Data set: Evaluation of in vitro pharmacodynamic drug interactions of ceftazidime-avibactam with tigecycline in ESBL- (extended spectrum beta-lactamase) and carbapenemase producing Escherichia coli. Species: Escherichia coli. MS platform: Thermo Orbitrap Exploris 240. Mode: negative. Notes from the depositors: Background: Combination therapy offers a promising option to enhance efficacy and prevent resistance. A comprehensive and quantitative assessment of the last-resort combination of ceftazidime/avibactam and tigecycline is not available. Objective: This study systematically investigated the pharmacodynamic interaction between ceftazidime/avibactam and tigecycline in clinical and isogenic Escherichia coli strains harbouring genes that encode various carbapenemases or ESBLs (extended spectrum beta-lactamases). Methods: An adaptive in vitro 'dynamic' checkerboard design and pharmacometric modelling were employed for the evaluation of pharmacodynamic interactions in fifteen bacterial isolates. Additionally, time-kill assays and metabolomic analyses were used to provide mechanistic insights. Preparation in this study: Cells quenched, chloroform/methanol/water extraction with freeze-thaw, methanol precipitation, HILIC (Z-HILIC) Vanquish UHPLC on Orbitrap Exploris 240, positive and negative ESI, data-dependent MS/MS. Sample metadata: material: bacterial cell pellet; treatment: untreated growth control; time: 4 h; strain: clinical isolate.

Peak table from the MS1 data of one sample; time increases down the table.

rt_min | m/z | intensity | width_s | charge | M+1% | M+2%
11.18 | 208.935 | 1.5e5 | 71 | - | - | -
11.18 | 272.883 | 1.3e5 | 27 | - | - | -
11.18 | 313.931 | 7.4e4 | 8 | - | - | -
11.19 | 61.018 | 2.0e6 | 7 | - | - | -
11.19 | 116.929 | 4.9e5 | 42 | - | - | -
11.20 | 160.083 | 7.5e5 | 4 | - | - | -
11.21 | 268.086 | 5.1e5 | 5 | 1 | 8 | 4
11.21 | 235.954 | 7.8e4 | 28 | - | - | -
11.22 | 194.906 | 1.1e6 | 23 | - | - | -
11.22 | 65.015 | 1.7e5 | 15 | - | - | -
11.23 | 410.062 | 1.3e5 | 12 | - | - | -
11.24 | 155.002 | 5.4e5 | 18 | 1 | 3 | 4
11.24 | 89.025 | 3.8e5 | 56 | 1 | 4 | -
11.24 | 366.015 | 8.1e4 | 11 | - | - | -
11.25 | 344.033 | 5.2e5 | 9 | 1 | 9 | 8
11.25 | 179.038 | 1.7e5 | 36 | - | - | -
11.25 | 350.041 | 9.5e4 | 13 | - | - | -
11.26 | 328.059 | 1.6e6 | 9 | 1 | 11 | 2
11.26 | 406.002 | 9.9e5 | 4 | 1 | 12 | 6
11.26 | 613.160 | 6.6e5 | 4 | 1 | 24 | 9
11.26 | 272.089 | 6.2e5 | 6 | 1 | 11 | -
11.26 | 635.142 | 5.6e5 | 6 | 1 | 31 | 9
11.26 | 307.075 | 5.4e5 | 6 | - | - | -
11.26 | 73.030 | 4.8e5 | 14 | - | - | -
11.26 | 325.991 | 1.8e5 | 4 | - | - | -
11.26 | 288.066 | 1.8e5 | 6 | - | - | -
11.26 | 76.520 | 1.6e5 | 6 | - | - | -
11.26 | 675.121 | 1.5e5 | 6 | 1 | 29 | -
11.27 | 653.139 | 4.8e5 | 5 | 1 | 23 | 8
11.27 | 657.124 | 1.9e5 | 8 | 1 | 22 | -
11.27 | 428.060 | 1.8e5 | 9 | 1 | 17 | -
11.27 | 651.116 | 1.2e5 | 7 | 1 | 27 | 23
11.27 | 679.106 | 1.2e5 | 9 | 1 | 25 | -
11.28 | 187.025 | 1.2e5 | 4 | - | - | -
11.28 | 254.078 | 1.1e5 | 4 | - | - | -
11.28 | 673.099 | 8.7e4 | 7 | 1 | 33 | -
11.29 | 245.114 | 6.0e5 | 6 | 1 | 10 | -
11.29 | 306.007 | 1.3e5 | 6 | - | - | -
11.29 | 347.053 | 8.5e4 | 6 | - | - | -
11.29 | 356.172 | 7.5e4 | 11 | - | - | -
11.32 | 664.118 | 2.2e5 | 6 | 1 | 23 | -
11.34 | 158.912 | 2.4e5 | 3 | - | - | -
11.35 | 169.877 | 6.0e5 | 5 | - | - | -
11.35 | 160.912 | 2.5e5 | 4 | - | - | -
11.35 | 169.875 | 2.1e5 | 5 | - | - | -
11.35 | 171.875 | 1.4e5 | 6 | - | - | -
11.35 | 110.985 | 1.1e5 | 8 | - | - | -
11.36 | 167.878 | 5.9e5 | 5 | - | - | -
11.36 | 272.883 | 1.6e5 | 6 | - | - | -
11.36 | 250.982 | 1.0e5 | 6 | - | - | -
11.36 | 235.954 | 9.8e4 | 7 | - | - | -
11.37 | 146.966 | 1.0e6 | 5 | - | - | -
11.37 | 208.935 | 1.6e5 | 6 | - | - | -
11.37 | 245.060 | 8.2e4 | 5 | - | - | -
11.38 | 278.001 | 7.9e4 | 8 | - | - | -
11.38 | 313.931 | 7.7e4 | 5 | - | - | -
11.39 | 151.063 | 1.8e5 | 2 | - | - | -
11.41 | 61.018 | 2.0e6 | 6 | - | - | -
11.42 | 236.041 | 8.1e4 | 5 | - | - | -
11.43 | 744.105 | 1.9e5 | 6 | 1 | 29 | -
11.43 | 231.024 | 1.7e5 | 6 | - | - | -
11.43 | 305.057 | 7.9e4 | 7 | - | - | -
11.44 | 662.604 | 3.0e5 | 5 | 1 | 12 | -
11.45 | 158.939 | 3.8e5 | 53 | - | - | -
11.45 | 73.568 | 2.9e5 | 5 | - | - | -
11.45 | 406.003 | 2.3e5 | 4 | 1 | 15 | -
11.45 | 60.007 | 7.5e4 | 4 | - | - | -
11.46 | 133.014 | 3.4e5 | 7 | 1 | 9 | -
11.47 | 150.060 | 4.7e5 | 3 | - | - | -
11.47 | 306.041 | 2.2e5 | 7 | 1 | 14 | -
11.47 | 309.040 | 1.2e5 | 6 | - | - | -
11.47 | 313.033 | 1.1e5 | 5 | - | - | -
11.48 | 128.036 | 9.1e5 | 2 | - | - | -
11.48 | 809.155 | 2.6e5 | 6 | 1 | 32 | -
11.48 | 218.067 | 8.7e4 | 4 | - | - | -
11.48 | 136.863 | 7.3e4 | 11 | - | - | -
11.49 | 217.083 | 4.2e5 | 7 | 1 | 13 | -
11.49 | 227.961 | 1.4e5 | 8 | - | - | -
11.49 | 831.137 | 1.4e5 | 6 | 1 | 30 | -
11.49 | 246.971 | 1.4e5 | 7 | - | - | -
11.49 | 814.172 | 1.2e5 | 6 | 1 | 31 | -
11.50 | 61.018 | 2.0e6 | 2 | - | - | -
11.50 | 150.059 | 8.3e5 | 2 | - | - | -
11.50 | 188.984 | 8.1e4 | 6 | - | - | -
11.50 | 836.154 | 7.4e4 | 6 | - | - | -
11.51 | 147.049 | 2.1e6 | 6 | 1 | 2 | 3
11.51 | 133.052 | 9.7e5 | 5 | - | - | -
11.51 | 403.557 | 8.2e5 | 7 | 2 | 30 | -
11.51 | 342.080 | 2.9e5 | 5 | - | - | -
11.51 | 191.020 | 2.8e5 | 6 | 1 | 8 | -
11.51 | 337.063 | 2.7e5 | 5 | - | - | -
11.51 | 331.055 | 2.4e5 | 6 | 1 | 18 | -
11.51 | 201.982 | 2.3e5 | 7 | - | - | -
11.51 | 184.971 | 1.5e5 | 6 | - | - | -
11.51 | 152.060 | 1.4e5 | 6 | - | - | -
11.51 | 169.974 | 9.3e4 | 7 | - | - | -
11.51 | 181.977 | 8.0e4 | 7 | - | - | -
11.51 | 233.066 | 7.6e4 | 7 | - | - | -
11.52 | 245.971 | 1.4e6 | 7 | - | - | -
11.52 | 183.971 | 1.3e6 | 7 | 1 | 5 | 3
